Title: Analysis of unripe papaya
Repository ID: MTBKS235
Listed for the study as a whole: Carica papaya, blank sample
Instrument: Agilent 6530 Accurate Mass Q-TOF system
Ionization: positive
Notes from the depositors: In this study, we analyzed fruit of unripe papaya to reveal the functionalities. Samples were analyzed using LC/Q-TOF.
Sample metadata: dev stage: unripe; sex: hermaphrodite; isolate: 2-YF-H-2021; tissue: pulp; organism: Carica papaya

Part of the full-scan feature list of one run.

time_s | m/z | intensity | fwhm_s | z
2047 | 760.574 | 1.8e3 | 23 | 1
2047 | 405.294 | 1.6e3 | 5 | -
2048 | 452.322 | 2.0e3 | 25 | -
2048 | 450.354 | 1.3e3 | 18 | -
2049 | 130.049 | 1.6e3 | 6 | -
2049 | 293.245 | 1.4e3 | 3 | -
2049 | 575.499 | 1.6e3 | 5 | -
2049 | 244.189 | 1.3e3 | 17 | -
2050 | 449.331 | 1.4e3 | 13 | -
2050 | 394.349 | 2.0e3 | 20 | -
2050 | 584.479 | 2.2e3 | 12 | 1
2051 | 484.379 | 1.4e3 | 22 | -
2051 | 205.085 | 2.0e3 | 19 | -
2051 | 372.374 | 1.5e3 | 3 | -
2053 | 279.224 | 1.4e3 | 1 | -
2053 | 249.111 | 2.7e3 | 5 | -
2053 | 561.293 | 1.9e3 | 5 | -
2053 | 933.769 | 1.5e3 | 10 | -
2053 | 534.281 | 2.9e3 | 5 | 1
2053 | 590.304 | 2.9e3 | 5 | -
2054 | 287.219 | 1.4e3 | 6 | -
2054 | 383.147 | 1.5e3 | 4 | 1
2054 | 521.270 | 3.6e3 | 5 | -
2054 | 589.289 | 3.0e3 | 5 | -
2054 | 533.261 | 1.6e3 | 4 | -
2054 | 562.304 | 1.5e3 | 4 | -
2054 | 279.226 | 1.5e3 | 2 | -
2054 | 207.162 | 1.4e3 | 2 | -
2055 | 172.096 | 2.2e3 | 6 | -
2055 | 392.286 | 1.5e3 | 7 | -
2055 | 490.397 | 1.3e3 | 1 | -
2055 | 450.351 | 1.4e3 | 3 | -
2055 | 340.234 | 2.0e3 | 6 | -
2057 | 304.246 | 1.4e3 | 3 | -
2057 | 226.179 | 1.4e3 | 14 | -
2058 | 387.307 | 1.6e3 | 4 | -
2058 | 427.306 | 2.7e3 | 10 | 1
2058 | 422.337 | 1.4e3 | 8 | -
2059 | 658.501 | 1.3e3 | 16 | -
2060 | 427.368 | 1.7e3 | 8 | -
2061 | 450.353 | 1.4e3 | 18 | -
2061 | 158.151 | 1.4e3 | 24 | -
2062 | 261.108 | 2.3e3 | 26 | -
2062 | 279.226 | 1.6e3 | 4 | -
2063 | 427.369 | 1.3e3 | 2 | -
2063 | 438.374 | 2.1e3 | 16 | -
2063 | 114.090 | 1.9e3 | 13 | -
2064 | 230.245 | 1.4e3 | 28 | -
2064 | 205.085 | 1.9e3 | 22 | -
2064 | 465.125 | 1.6e3 | 5 | -
2064 | 304.294 | 1.4e3 | 24 | -
2065 | 494.167 | 1.5e3 | 5 | -
2065 | 297.081 | 2.0e3 | 5 | -
2065 | 352.313 | 1.3e3 | 4 | -
2066 | 223.062 | 1.8e3 | 5 | -
2066 | 371.099 | 2.6e3 | 6 | 1
2066 | 244.187 | 1.3e3 | 3 | -
2067 | 447.115 | 1.7e3 | 4 | -
2067 | 427.374 | 1.4e3 | 2 | -
2067 | 284.328 | 1.4e3 | 6 | -
2069 | 130.050 | 1.9e3 | 22 | -
2069 | 369.425 | 1.9e3 | 26 | -
2069 | 382.437 | 2.3e3 | 5 | 1
2070 | 172.096 | 2.6e3 | 15 | -
2070 | 342.397 | 2.4e3 | 7 | -
2070 | 117.091 | 1.4e3 | 27 | -
2071 | 336.308 | 1.8e3 | 7 | -
2071 | 168.976 | 2.0e3 | 24 | -
2071 | 226.178 | 1.9e3 | 15 | -
2071 | 279.226 | 2.2e3 | 5 | -
2071 | 570.453 | 2.0e3 | 13 | 1
2072 | 933.767 | 2.6e3 | 65 | -
2072 | 112.086 | 1.8e3 | 23 | -
2072 | 244.190 | 1.6e3 | 6 | -
2072 | 392.285 | 1.7e3 | 29 | -
2072 | 488.388 | 1.4e3 | 5 | -
2072 | 205.083 | 1.5e3 | 3 | -
2073 | 934.771 | 1.9e3 | 30 | -
2073 | 333.298 | 1.4e3 | 17 | -
2073 | 806.561 | 1.4e3 | 42 | -
2073 | 405.298 | 2.1e3 | 27 | -
2073 | 350.323 | 2.4e3 | 22 | -
2073 | 289.268 | 1.3e3 | 2 | -
2074 | 172.100 | 2.2e3 | 3 | -
2074 | 488.390 | 1.5e3 | 13 | 1
2074 | 427.371 | 2.0e3 | 7 | -
2075 | 611.180 | 1.7e3 | 23 | -
2075 | 279.223 | 1.5e3 | 6 | -
2075 | 452.340 | 1.7e3 | 4 | -
2076 | 427.307 | 1.4e3 | 5 | -
2076 | 452.333 | 1.8e3 | 2 | -
2078 | 410.369 | 2.0e3 | 8 | -
2078 | 230.244 | 1.5e3 | 4 | -
2078 | 244.189 | 1.3e3 | 6 | -
2078 | 540.443 | 1.4e3 | 19 | -
2080 | 526.427 | 2.4e3 | 13 | -
2080 | 441.304 | 1.3e3 | 2 | -
2080 | 333.300 | 1.3e3 | 8 | -
2081 | 261.108 | 2.3e3 | 17 | -
2081 | 404.159 | 1.3e3 | 5 | -
2083 | 452.332 | 1.6e3 | 3 | -
2083 | 612.178 | 1.5e3 | 20 | -
2083 | 403.230 | 2.4e3 | 34 | -
2085 | 251.045 | 3.9e3 | 5 | -
2086 | 281.153 | 1.4e3 | 4 | -
2087 | 268.260 | 1.4e3 | 5 | -
2087 | 193.133 | 1.9e3 | 3 | -
2088 | 357.240 | 4.4e3 | 5 | -
2088 | 137.058 | 2.6e3 | 4 | -
2088 | 245.117 | 1.7e3 | 4 | -
2088 | 158.083 | 1.4e3 | 4 | -
2088 | 482.401 | 3.3e3 | 14 | -
2088 | 186.002 | 1.3e3 | 5 | -
2088 | 358.249 | 1.3e3 | 5 | -
2089 | 228.195 | 3.6e3 | 75 | 1
2089 | 268.263 | 1.5e3 | 3 | -
2089 | 343.208 | 2.9e3 | 5 | -
2089 | 452.319 | 1.9e3 | 4 | -
2089 | 130.050 | 1.9e3 | 18 | -
2089 | 421.320 | 2.3e3 | 12 | -
2090 | 172.097 | 2.7e3 | 26 | -
2090 | 399.231 | 1.3e3 | 1 | -
2090 | 448.358 | 1.3e3 | 5 | -
2091 | 392.286 | 1.4e3 | 5 | -
2092 | 448.352 | 1.4e3 | 4 | -
2092 | 453.322 | 1.4e3 | 7 | -
2092 | 199.167 | 1.3e3 | 17 | -
2092 | 244.189 | 1.9e3 | 11 | -
2092 | 230.246 | 1.4e3 | 19 | -
2092 | 395.354 | 1.6e3 | 4 | -
2092 | 256.261 | 3.5e3 | 6 | 1
2092 | 441.304 | 1.4e3 | 7 | -
2094 | 261.109 | 1.9e3 | 13 | -
2094 | 439.378 | 1.6e3 | 13 | -
2094 | 419.471 | 1.6e3 | 5 | -
2095 | 452.332 | 1.8e3 | 4 | -
2095 | 427.372 | 1.8e3 | 4 | -
2095 | 496.417 | 1.6e3 | 21 | 1
2097 | 172.100 | 1.9e3 | 3 | -
2097 | 333.300 | 2.2e3 | 7 | 1
2097 | 151.095 | 1.9e3 | 12 | -
2098 | 333.297 | 2.3e3 | 11 | 1
2099 | 377.323 | 1.5e3 | 12 | -
2099 | 421.321 | 2.3e3 | 8 | -
2100 | 351.327 | 1.7e3 | 13 | -
2100 | 405.297 | 2.4e3 | 11 | -
2101 | 289.270 | 2.4e3 | 14 | -
2101 | 366.406 | 1.5e3 | 17 | -
2102 | 205.085 | 1.8e3 | 10 | -
2102 | 107.070 | 2.9e3 | 13 | -
2102 | 452.320 | 1.7e3 | 7 | -
2102 | 441.303 | 1.5e3 | 5 | -
2103 | 306.296 | 2.0e3 | 12 | -
2103 | 200.164 | 1.9e3 | 6 | -
2103 | 130.052 | 1.5e3 | 3 | -
2104 | 226.179 | 1.5e3 | 11 | -
2104 | 419.476 | 1.7e3 | 2 | -
2106 | 760.571 | 1.7e3 | 4 | -
2106 | 172.097 | 2.4e3 | 8 | -
2106 | 244.189 | 1.3e3 | 14 | -
2107 | 366.407 | 1.8e3 | 12 | -
2108 | 103.955 | 1.3e3 | 33 | -
2108 | 449.331 | 1.3e3 | 15 | -
2109 | 172.097 | 2.2e3 | 18 | -
2109 | 482.403 | 1.8e3 | 9 | -
2109 | 405.296 | 2.9e3 | 15 | -
2109 | 427.370 | 1.9e3 | 13 | 1
2110 | 261.109 | 1.6e3 | 7 | -
2110 | 306.293 | 1.3e3 | 3 | -
2110 | 449.326 | 1.3e3 | 2 | -
2110 | 427.365 | 1.9e3 | 2 | -
2110 | 511.515 | 1.9e3 | 4 | 1
2111 | 419.471 | 2.3e3 | 7 | -
2111 | 392.287 | 1.8e3 | 20 | -
2112 | 230.245 | 1.3e3 | 13 | -
2113 | 440.356 | 1.4e3 | 19 | -
2113 | 600.445 | 1.3e3 | 6 | -
2114 | 350.321 | 1.4e3 | 3 | -
2114 | 452.321 | 1.8e3 | 2 | -
2114 | 392.283 | 1.3e3 | 1 | -
2115 | 442.273 | 2.3e3 | 4 | -
2115 | 233.114 | 1.5e3 | 4 | -
2115 | 59.060 | 3.0e3 | 11 | -
2115 | 296.126 | 2.8e3 | 6 | -
2116 | 437.189 | 2.1e3 | 6 | -
2116 | 401.239 | 1.9e3 | 5 | -
2116 | 150.026 | 2.2e3 | 7 | -
2116 | 471.331 | 1.4e3 | 7 | -
2116 | 101.071 | 2.4e3 | 6 | -
2116 | 443.281 | 1.9e3 | 3 | -
2116 | 233.117 | 1.9e3 | 5 | -
2116 | 642.507 | 1.3e3 | 8 | -
2117 | 499.295 | 1.7e3 | 3 | -
2117 | 528.406 | 1.3e3 | 9 | -
2118 | 546.477 | 1.7e3 | 2 | -
2118 | 127.109 | 1.4e3 | 4 | -
2118 | 427.372 | 1.9e3 | 7 | -
2118 | 452.319 | 1.8e3 | 7 | -
2118 | 452.376 | 1.5e3 | 1 | -
2119 | 441.304 | 1.7e3 | 3 | -
2119 | 796.586 | 1.5e3 | 7 | -
2120 | 405.285 | 2.1e3 | 4 | -
2120 | 546.481 | 1.7e3 | 9 | 1
2121 | 350.323 | 2.0e3 | 11 | -
2122 | 230.246 | 1.3e3 | 10 | -
2122 | 398.387 | 2.2e3 | 3 | -
2122 | 545.455 | 1.4e3 | 5 | -
2123 | 441.300 | 1.8e3 | 2 | -
2123 | 420.212 | 1.4e3 | 5 | -
2123 | 179.070 | 1.6e3 | 9 | -
2124 | 230.245 | 1.3e3 | 12 | -
2124 | 545.456 | 1.4e3 | 4 | -
2125 | 291.192 | 1.4e3 | 1 | -
2125 | 611.180 | 3.7e3 | 45 | -
2125 | 452.321 | 1.7e3 | 10 | -
2126 | 450.354 | 2.3e3 | 18 | -
2126 | 172.098 | 2.0e3 | 5 | -
2126 | 674.463 | 1.7e3 | 3 | -
2126 | 759.215 | 1.3e3 | 23 | -
2126 | 352.314 | 1.4e3 | 13 | -
2126 | 452.381 | 1.4e3 | 2 | -
2126 | 405.293 | 1.6e3 | 5 | -
2127 | 275.162 | 1.5e3 | 20 | -
2127 | 370.424 | 1.3e3 | 5 | -
2127 | 114.090 | 1.6e3 | 16 | -
2128 | 321.204 | 3.3e3 | 6 | 1
2128 | 600.446 | 1.3e3 | 7 | -
2128 | 477.362 | 2.4e3 | 12 | -
2128 | 112.086 | 1.6e3 | 58 | -
2129 | 427.370 | 2.2e3 | 19 | -
2129 | 172.096 | 2.2e3 | 5 | -
2129 | 642.446 | 1.7e3 | 3 | -
2129 | 161.060 | 1.3e3 | 2 | -
2129 | 612.178 | 2.7e3 | 46 | -
2129 | 516.420 | 1.3e3 | 10 | -
2130 | 449.331 | 1.4e3 | 13 | -
2130 | 268.260 | 1.5e3 | 4 | -
2131 | 403.231 | 1.5e3 | 15 | -
2131 | 760.574 | 2.1e3 | 25 | -
2132 | 796.586 | 2.0e3 | 14 | -
2132 | 455.345 | 1.3e3 | 7 | -
2132 | 405.299 | 2.0e3 | 6 | -
2133 | 419.471 | 2.0e3 | 1 | -
2133 | 456.288 | 1.6e3 | 6 | -
2133 | 427.309 | 1.3e3 | 3 | -
2136 | 760.579 | 2.2e3 | 5 | -
2137 | 545.461 | 1.3e3 | 2 | -
2138 | 419.470 | 2.6e3 | 3 | -
2139 | 545.455 | 1.9e3 | 14 | -
2139 | 279.226 | 1.7e3 | 12 | -
2139 | 405.298 | 1.3e3 | 2 | -
2139 | 686.561 | 1.3e3 | 6 | -
2139 | 717.523 | 1.8e3 | 26 | -
2139 | 727.596 | 1.9e3 | 6 | -
2139 | 761.578 | 1.6e3 | 5 | -
2140 | 313.270 | 1.4e3 | 6 | -
2140 | 331.282 | 3.4e3 | 5 | -
2140 | 796.587 | 2.4e3 | 11 | -
2140 | 155.107 | 1.4e3 | 3 | -
2141 | 292.197 | 3.7e3 | 7 | -
2142 | 180.072 | 2.6e3 | 7 | -
2143 | 265.250 | 3.8e3 | 6 | -
2143 | 565.553 | 2.5e3 | 5 | -
2143 | 230.245 | 1.3e3 | 13 | -
2143 | 247.239 | 1.4e3 | 7 | 1
2144 | 205.084 | 1.5e3 | 40 | -
2144 | 403.231 | 1.5e3 | 13 | -
2145 | 600.450 | 1.4e3 | 16 | -
2145 | 239.129 | 3.4e3 | 4 | -
2145 | 452.326 | 1.6e3 | 2 | -
2146 | 441.304 | 1.5e3 | 2 | -
2147 | 554.460 | 1.4e3 | 3 | -
2147 | 369.576 | 1.4e3 | 2 | -
2148 | 228.197 | 2.5e3 | 2 | -
2148 | 341.393 | 1.4e3 | 18 | -
2148 | 244.189 | 1.4e3 | 14 | -
2148 | 726.614 | 1.3e3 | 21 | -
2148 | 934.771 | 1.6e3 | 9 | -
2148 | 279.223 | 2.3e3 | 7 | -
2149 | 716.520 | 3.3e3 | 39 | -
2149 | 275.161 | 1.5e3 | 14 | -
2149 | 278.210 | 2.9e3 | 6 | -
2150 | 338.267 | 2.1e3 | 5 | -
2150 | 477.364 | 2.3e3 | 18 | 1
2150 | 759.567 | 2.6e3 | 7 | -
2150 | 786.592 | 2.5e3 | 19 | 1
2150 | 783.568 | 2.4e3 | 10 | -
2150 | 281.244 | 1.4e3 | 4 | -
2150 | 172.096 | 2.5e3 | 23 | -
2151 | 476.356 | 1.4e3 | 7 | -
2151 | 444.389 | 1.3e3 | 6 | -
2152 | 130.049 | 1.8e3 | 16 | -
2152 | 403.230 | 1.8e3 | 8 | -
2152 | 127.109 | 1.5e3 | 5 | -
2153 | 441.315 | 1.4e3 | 2 | -
2153 | 293.177 | 1.4e3 | 8 | -
2153 | 452.319 | 1.6e3 | 4 | -
2154 | 127.147 | 2.1e3 | 14 | -
2154 | 427.370 | 2.6e3 | 25 | -
2154 | 422.331 | 1.4e3 | 2 | -
2154 | 441.306 | 1.8e3 | 6 | -
2155 | 279.225 | 1.6e3 | 1 | -
2155 | 317.265 | 1.6e3 | 6 | -
2155 | 405.297 | 1.6e3 | 14 | -
2155 | 528.402 | 1.3e3 | 2 | -
2155 | 163.130 | 2.7e3 | 11 | -
2156 | 334.292 | 1.3e3 | 8 | -
2156 | 368.574 | 2.9e3 | 5 | -
2156 | 717.530 | 1.6e3 | 25 | -
2157 | 449.329 | 1.4e3 | 16 | 2
2157 | 663.452 | 1.3e3 | 27 | -
2157 | 604.417 | 1.5e3 | 7 | -
2158 | 716.531 | 3.3e3 | 11 | -
2159 | 284.283 | 1.5e3 | 6 | -
2159 | 172.131 | 2.2e3 | 5 | -
2159 | 450.354 | 1.7e3 | 41 | -
2161 | 496.416 | 2.7e3 | 18 | -
2161 | 540.442 | 1.8e3 | 17 | -
2161 | 328.254 | 1.6e3 | 6 | -
2162 | 490.396 | 4.0e3 | 28 | -
2162 | 271.279 | 2.3e3 | 5 | -
2162 | 663.447 | 1.3e3 | 4 | -
2162 | 419.472 | 2.7e3 | 2 | -
2163 | 179.069 | 3.6e3 | 10 | -
2163 | 516.421 | 1.6e3 | 41 | -
2163 | 502.407 | 3.8e3 | 27 | -
2164 | 700.562 | 1.4e3 | 26 | -
2164 | 452.387 | 4.2e3 | 17 | 1
2164 | 672.522 | 3.0e3 | 7 | 1
2164 | 427.366 | 2.3e3 | 2 | -
2164 | 786.596 | 1.6e3 | 13 | -
2164 | 405.288 | 1.6e3 | 3 | -
2165 | 328.256 | 1.5e3 | 9 | -
2165 | 444.394 | 1.3e3 | 12 | -
2165 | 503.408 | 1.5e3 | 12 | -
2165 | 457.272 | 1.3e3 | 6 | 1
2166 | 354.334 | 4.0e3 | 10 | 1
2167 | 412.384 | 1.6e3 | 6 | -
2167 | 493.350 | 2.3e3 | 29 | -
2167 | 403.230 | 1.4e3 | 13 | -
2167 | 226.179 | 1.7e3 | 24 | -
2168 | 488.564 | 2.6e3 | 4 | -
2168 | 529.414 | 1.8e3 | 24 | -
2169 | 291.194 | 2.4e3 | 17 | -
2169 | 151.095 | 1.4e3 | 10 | -
2170 | 628.494 | 3.8e3 | 8 | 1
2170 | 163.131 | 2.8e3 | 35 | -
2170 | 452.318 | 1.6e3 | 4 | -
2171 | 336.320 | 2.4e3 | 8 | 1
2171 | 629.488 | 2.0e3 | 5 | -
2171 | 412.385 | 1.5e3 | 4 | -
2172 | 308.289 | 1.3e3 | 3 | -
2173 | 449.328 | 1.4e3 | 4 | -
2173 | 328.255 | 1.6e3 | 13 | -
2173 | 611.182 | 1.4e3 | 11 | -
2174 | 668.613 | 3.9e3 | 18 | 1
2174 | 368.573 | 1.6e3 | 4 | -
2174 | 700.564 | 1.5e3 | 28 | -
2174 | 509.322 | 1.9e3 | 30 | -
2175 | 457.275 | 1.3e3 | 15 | -
2175 | 441.312 | 1.3e3 | 8 | -
2175 | 522.593 | 2.9e3 | 13 | 1
2175 | 399.233 | 2.2e3 | 17 | -
2175 | 786.593 | 1.4e3 | 20 | 1
2175 | 488.561 | 2.3e3 | 2 | -
2175 | 275.162 | 1.9e3 | 37 | -
2175 | 107.070 | 1.7e3 | 10 | -
2175 | 812.557 | 1.4e3 | 6 | -
2175 | 114.091 | 1.3e3 | 15 | -
2176 | 389.266 | 1.6e3 | 6 | -
2177 | 585.472 | 2.3e3 | 7 | -
2177 | 752.559 | 1.4e3 | 7 | -
2177 | 477.365 | 1.7e3 | 14 | -
2177 | 405.293 | 1.4e3 | 2 | -
2177 | 440.357 | 1.3e3 | 14 | -
2178 | 364.339 | 3.8e3 | 19 | -
2178 | 172.100 | 1.4e3 | 1 | -
2179 | 503.410 | 1.3e3 | 10 | -
2179 | 488.562 | 2.2e3 | 1 | 1
2179 | 427.371 | 2.7e3 | 19 | -
2179 | 405.294 | 1.5e3 | 2 | -
2179 | 155.152 | 1.5e3 | 2 | -
2179 | 151.095 | 1.3e3 | 4 | -
2180 | 759.213 | 1.8e3 | 4 | -
2180 | 556.170 | 2.4e3 | 5 | 1
2180 | 347.309 | 1.4e3 | 3 | -
2181 | 172.098 | 1.9e3 | 4 | -
2181 | 373.098 | 1.3e3 | 2 | 1
2181 | 555.173 | 3.1e3 | 5 | -
2181 | 670.564 | 1.4e3 | 6 | -
2181 | 444.387 | 1.3e3 | 3 | -
2182 | 372.099 | 1.5e3 | 5 | -
2182 | 304.295 | 1.3e3 | 11 | -
2182 | 541.444 | 1.8e3 | 7 | 1
2182 | 449.329 | 1.5e3 | 7 | -
2182 | 444.393 | 1.4e3 | 15 | -
2184 | 270.278 | 2.0e3 | 3 | -
2185 | 760.215 | 1.8e3 | 28 | -
2185 | 726.611 | 1.3e3 | 8 | -
2186 | 130.050 | 1.6e3 | 21 | -
